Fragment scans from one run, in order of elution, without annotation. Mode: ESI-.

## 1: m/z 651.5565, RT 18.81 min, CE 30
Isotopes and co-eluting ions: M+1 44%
71.349[73.7] 134.135[75.7] 158.976[88.3] 187.612[100.0]

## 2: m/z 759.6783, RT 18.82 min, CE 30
99.891[4.4] 152.996[23.6] 277.217[28.2] 279.233[27.1] 303.233[100.0] 303.274[6.2] 304.237[10.3] 305.248[37.8] 306.252[8.6] 333.331[5.0] 432.239[4.4] 435.523[4.6] 439.228[9.8] 698.657[10.7] 699.660[28.4]

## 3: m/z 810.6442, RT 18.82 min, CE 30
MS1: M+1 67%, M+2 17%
112.985[100.0] 145.052[8.7] 238.869[8.1]

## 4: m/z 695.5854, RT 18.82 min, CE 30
223.207[9.1] 281.248[6.4] 337.347[6.6] 365.379[16.0] 366.374[7.3] 383.355[15.7] 392.387[22.3] 393.392[22.2] 410.399[7.8] 411.384[37.5] 426.396[13.2] 438.395[13.1] 454.428[26.8] 466.426[24.8] 605.605[11.0] 634.612[12.0] 635.618[100.0] 636.620[8.1]

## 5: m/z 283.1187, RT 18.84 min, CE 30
201.025[100.0]

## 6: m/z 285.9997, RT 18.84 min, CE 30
59.014[100.0] 84.025[16.0] 122.032[19.3] 278.253[19.1]

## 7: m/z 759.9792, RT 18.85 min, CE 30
152.996[23.6] 198.769[6.1] 277.217[30.9] 278.222[6.0] 279.233[25.5] 280.234[6.9] 293.106[5.5] 303.233[100.0] 304.237[20.3] 305.248[41.9] 306.253[6.2] 439.226[7.6] 482.872[4.7] 699.663[16.0]

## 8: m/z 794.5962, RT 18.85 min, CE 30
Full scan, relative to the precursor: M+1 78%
110.112[97.1] 118.279[88.2] 158.975[91.7] 166.259[100.0]

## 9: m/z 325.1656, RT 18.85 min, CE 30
112.137[91.1] 308.022[100.0] 310.980[81.1]

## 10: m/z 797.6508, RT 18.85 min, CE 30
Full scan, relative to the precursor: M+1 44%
120.625[100.0] 772.285[92.0]

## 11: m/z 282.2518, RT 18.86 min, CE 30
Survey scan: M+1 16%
52.965[6.2] 84.716[5.8] 108.981[7.0] 223.481[5.8] 282.252[100.0]

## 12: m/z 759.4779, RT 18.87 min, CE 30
152.996[21.2] 153.881[6.1] 277.216[31.3] 278.222[8.6] 279.234[24.4] 303.234[100.0] 304.238[14.3] 305.248[47.8] 439.227[8.1] 539.654[6.2] 698.658[10.1]

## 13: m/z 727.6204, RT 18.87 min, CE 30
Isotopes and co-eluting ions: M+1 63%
85.113[27.1] 100.948[30.5] 121.030[100.0] 144.966[30.6] 281.249[46.3] 439.920[27.5] 667.643[63.9]

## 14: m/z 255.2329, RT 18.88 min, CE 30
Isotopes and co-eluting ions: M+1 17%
173.045[0.8] 255.233[100.0]

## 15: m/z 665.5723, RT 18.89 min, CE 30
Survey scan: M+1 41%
99.450[93.3] 107.532[100.0] 229.866[93.2] 309.269[98.0]

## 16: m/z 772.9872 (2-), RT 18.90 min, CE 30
152.996[16.4] 303.233[100.0] 304.237[20.4] 305.249[40.8] 306.254[7.2] 439.225[15.8]

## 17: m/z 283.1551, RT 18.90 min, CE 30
201.025[100.0] 283.156[67.0]

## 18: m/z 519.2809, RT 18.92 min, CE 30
57.034[94.0] 62.020[92.3] 353.012[100.0] 451.246[85.8]

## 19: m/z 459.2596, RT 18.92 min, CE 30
59.014[100.0] 174.012[30.4] 176.075[24.4] 217.777[23.6] 219.778[28.1] 246.064[27.2] 399.236[28.8] 428.346[25.9]

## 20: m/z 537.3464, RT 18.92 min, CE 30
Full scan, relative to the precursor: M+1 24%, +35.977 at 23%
59.014[100.0] 61.988[55.8] 131.854[29.4] 254.756[34.5] 344.269[26.3] 359.177[31.8] 477.325[55.5]

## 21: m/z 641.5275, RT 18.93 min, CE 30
71.903[82.5] 92.874[73.6] 94.997[100.0] 174.792[76.7] 248.267[95.7] 430.043[78.3]

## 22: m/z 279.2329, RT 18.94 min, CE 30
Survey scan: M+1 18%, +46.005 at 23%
116.040[8.6] 139.064[8.1] 279.234[100.0]

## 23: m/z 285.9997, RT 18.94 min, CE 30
59.014[100.0] 77.991[14.9] 133.996[15.3] 213.003[16.4]

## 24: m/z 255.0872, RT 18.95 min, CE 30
173.045[100.0]

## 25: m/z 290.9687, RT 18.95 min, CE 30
59.014[24.2] 61.988[100.0] 70.594[12.8] 127.216[11.2]

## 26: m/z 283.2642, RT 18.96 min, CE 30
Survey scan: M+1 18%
201.026[0.6] 283.264[100.0]

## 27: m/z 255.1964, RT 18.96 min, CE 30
173.045[8.5] 255.198[100.0]

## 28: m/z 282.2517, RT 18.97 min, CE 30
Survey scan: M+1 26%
53.003[6.2] 82.008[5.9] 156.089[6.1] 201.024[6.3] 233.242[6.4] 282.252[100.0]

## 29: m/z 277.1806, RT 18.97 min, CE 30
51.635[17.1] 53.181[19.2] 58.468[18.2] 59.014[38.9] 59.223[17.1] 277.183[100.0]

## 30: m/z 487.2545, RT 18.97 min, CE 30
54.968[61.8] 59.014[100.0] 71.908[64.9] 96.043[58.6]

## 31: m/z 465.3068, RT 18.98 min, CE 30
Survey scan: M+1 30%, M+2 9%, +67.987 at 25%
59.014[88.0] 61.988[100.0] 359.251[31.3] 406.288[46.0]

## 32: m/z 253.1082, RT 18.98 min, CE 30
68.012[23.7] 77.925[24.3] 98.002[27.7] 164.941[26.1] 209.155[100.0]

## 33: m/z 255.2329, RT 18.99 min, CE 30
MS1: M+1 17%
87.009[0.5] 173.045[0.9] 255.233[100.0]

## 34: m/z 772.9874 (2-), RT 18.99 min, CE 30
152.996[17.1] 303.233[100.0] 304.236[17.5] 305.249[35.7] 306.254[6.2] 439.224[13.6] 441.244[4.1]

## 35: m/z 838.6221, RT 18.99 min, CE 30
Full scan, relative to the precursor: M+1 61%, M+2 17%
100.933[100.0] 101.934[4.1] 158.975[72.6] 159.066[5.4]

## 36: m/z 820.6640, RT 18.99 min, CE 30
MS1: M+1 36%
141.017[100.0] 243.820[4.4]

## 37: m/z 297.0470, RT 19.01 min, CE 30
102.955[68.6] 121.029[100.0] 269.335[79.6]

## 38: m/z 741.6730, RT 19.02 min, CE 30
253.219[7.6] 254.222[7.5] 281.248[4.6] 303.236[4.7] 395.397[4.2] 438.428[6.7] 439.436[11.1] 450.433[6.5] 451.436[14.1] 455.524[4.2] 645.640[7.4] 679.651[4.4] 680.653[13.3] 681.657[100.0] 700.270[4.6]

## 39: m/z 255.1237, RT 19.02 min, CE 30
173.045[100.0]

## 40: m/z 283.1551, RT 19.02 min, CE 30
201.026[100.0] 283.156[94.0]

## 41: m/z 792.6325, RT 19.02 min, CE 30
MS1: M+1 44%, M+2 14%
112.985[100.0] 446.522[11.6]

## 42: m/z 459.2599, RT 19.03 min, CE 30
59.014[100.0] 113.061[39.8] 143.843[33.3] 272.872[31.6] 375.930[32.5]

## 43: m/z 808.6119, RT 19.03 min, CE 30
100.934[100.0] 152.945[28.6] 158.976[95.1] 234.296[28.0] 302.809[30.7] 630.451[28.7]

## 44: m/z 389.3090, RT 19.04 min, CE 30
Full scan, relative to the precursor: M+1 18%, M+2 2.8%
59.014[100.0]

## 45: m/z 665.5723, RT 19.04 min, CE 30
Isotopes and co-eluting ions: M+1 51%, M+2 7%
71.393[95.6] 71.786[100.0] 141.094[92.9]

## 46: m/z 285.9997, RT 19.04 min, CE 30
59.010[27.0] 59.014[100.0] 70.102[17.7] 95.928[15.5] 156.872[17.5]

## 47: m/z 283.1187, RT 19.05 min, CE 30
201.025[100.0]

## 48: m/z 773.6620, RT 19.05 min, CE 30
152.996[24.1] 303.233[100.0] 304.236[46.1] 305.248[51.3] 306.253[17.5] 324.918[5.5] 377.428[5.7] 425.726[6.2] 712.676[6.4] 713.678[20.9]

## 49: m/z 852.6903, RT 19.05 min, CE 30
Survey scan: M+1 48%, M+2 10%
141.017[100.0] 175.843[10.0] 710.664[23.3]

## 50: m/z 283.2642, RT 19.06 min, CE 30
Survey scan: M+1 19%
201.026[0.7] 283.264[100.0]

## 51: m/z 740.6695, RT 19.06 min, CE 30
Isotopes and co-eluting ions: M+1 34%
109.015[22.3] 235.148[22.5] 303.231[31.7] 681.656[100.0]

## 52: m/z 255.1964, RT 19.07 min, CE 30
173.045[14.4] 255.199[100.0]

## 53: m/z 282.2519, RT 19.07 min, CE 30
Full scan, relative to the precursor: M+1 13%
55.296[6.0] 56.118[5.9] 106.835[7.0] 113.785[5.8] 123.588[6.9] 134.220[5.7] 150.319[5.4] 201.025[6.2] 211.787[6.4] 282.252[100.0]

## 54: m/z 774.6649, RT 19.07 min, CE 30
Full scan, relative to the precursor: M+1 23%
97.066[39.5] 199.097[47.9] 223.021[37.5] 297.216[45.2] 303.230[48.0] 304.238[43.7] 305.246[48.4] 715.582[100.0]

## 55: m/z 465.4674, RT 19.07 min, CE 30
59.014[93.3] 61.988[16.5] 92.937[6.7] 405.286[33.7] 414.677[6.4] 465.470[100.0]

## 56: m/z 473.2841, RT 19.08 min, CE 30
59.014[44.9] 79.910[8.6] 92.900[8.5] 259.049[8.3] 473.283[100.0]

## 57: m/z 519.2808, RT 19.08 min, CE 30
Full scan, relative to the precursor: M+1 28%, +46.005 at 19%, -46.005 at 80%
59.014[100.0] 62.572[83.5] 85.335[79.8] 85.753[74.4] 184.404[83.7]

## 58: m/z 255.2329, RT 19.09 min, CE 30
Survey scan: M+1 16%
173.046[0.7] 255.233[100.0]

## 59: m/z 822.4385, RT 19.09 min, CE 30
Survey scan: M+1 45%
100.933[98.7] 168.093[100.0] 235.725[83.0] 635.404[93.3]

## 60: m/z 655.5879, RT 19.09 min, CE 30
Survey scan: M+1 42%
93.242[87.9] 97.272[81.6] 100.744[76.1] 116.671[76.0] 119.695[79.2] 137.278[77.5] 140.331[81.3] 140.650[93.3] 202.464[100.0] 324.118[82.7]

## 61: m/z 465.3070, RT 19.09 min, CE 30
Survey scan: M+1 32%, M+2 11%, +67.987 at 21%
59.014[100.0] 93.941[6.4] 405.286[35.4]

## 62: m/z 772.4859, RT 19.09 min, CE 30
152.996[20.6] 301.221[5.8] 303.233[100.0] 304.235[22.2] 305.248[54.4] 306.254[6.9] 439.227[10.9] 711.670[38.9] 712.669[19.8]

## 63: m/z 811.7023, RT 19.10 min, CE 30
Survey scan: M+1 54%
129.071[86.1] 255.841[100.0] 288.296[82.9] 653.146[82.4]

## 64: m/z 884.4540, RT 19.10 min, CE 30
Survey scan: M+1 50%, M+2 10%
121.029[100.0] 122.033[5.0]

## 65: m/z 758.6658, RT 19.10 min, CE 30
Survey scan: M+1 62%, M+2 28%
121.030[100.0] 202.259[9.7] 303.234[12.5] 742.659[11.5]

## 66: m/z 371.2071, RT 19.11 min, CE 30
59.014[100.0] 133.120[55.7] 177.957[57.5] 371.203[83.4]

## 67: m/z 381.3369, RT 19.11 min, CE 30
61.989[37.4] 91.068[27.8] 121.030[33.1] 187.928[30.3] 217.004[78.8] 381.339[100.0]

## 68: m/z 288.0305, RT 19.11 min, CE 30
59.014[100.0] 185.963[4.3] 203.973[9.6] 227.973[14.2] 228.980[4.2]

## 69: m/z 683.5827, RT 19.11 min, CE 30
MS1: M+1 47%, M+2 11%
128.131[98.9] 211.371[100.0]

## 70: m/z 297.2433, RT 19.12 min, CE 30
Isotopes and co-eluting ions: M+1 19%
121.030[9.1] 297.243[100.0]

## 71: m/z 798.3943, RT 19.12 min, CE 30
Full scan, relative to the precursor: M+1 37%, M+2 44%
86.787[83.6] 199.368[96.4] 215.359[100.0] 404.761[90.5]

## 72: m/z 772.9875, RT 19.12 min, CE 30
136.881[5.9] 152.996[25.8] 267.311[8.2] 303.233[100.0] 304.239[21.5] 305.248[67.2] 306.252[13.0] 439.229[6.8] 441.247[7.2] 473.437[6.4]

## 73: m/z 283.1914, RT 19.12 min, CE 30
201.026[100.0]

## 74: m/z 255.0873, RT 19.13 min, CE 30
173.044[100.0]

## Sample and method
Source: Caenorhabditis elegans
MS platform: Thermo Orbitrap ID-X Tribrid
Sample: genotype: osm-8(dr170) ptr-23(dr180) double mutant; time: day 1 adult; medium: NGM plates with OP50, 51 mM NaCl; material: whole worms (day 1 adults); method: negative mode lipidomics, C18; chromatography: Reversed phase; Thermo Accucore Vanquish C18+ UHPLC (100 x 2.1mm, 1.5um)
Data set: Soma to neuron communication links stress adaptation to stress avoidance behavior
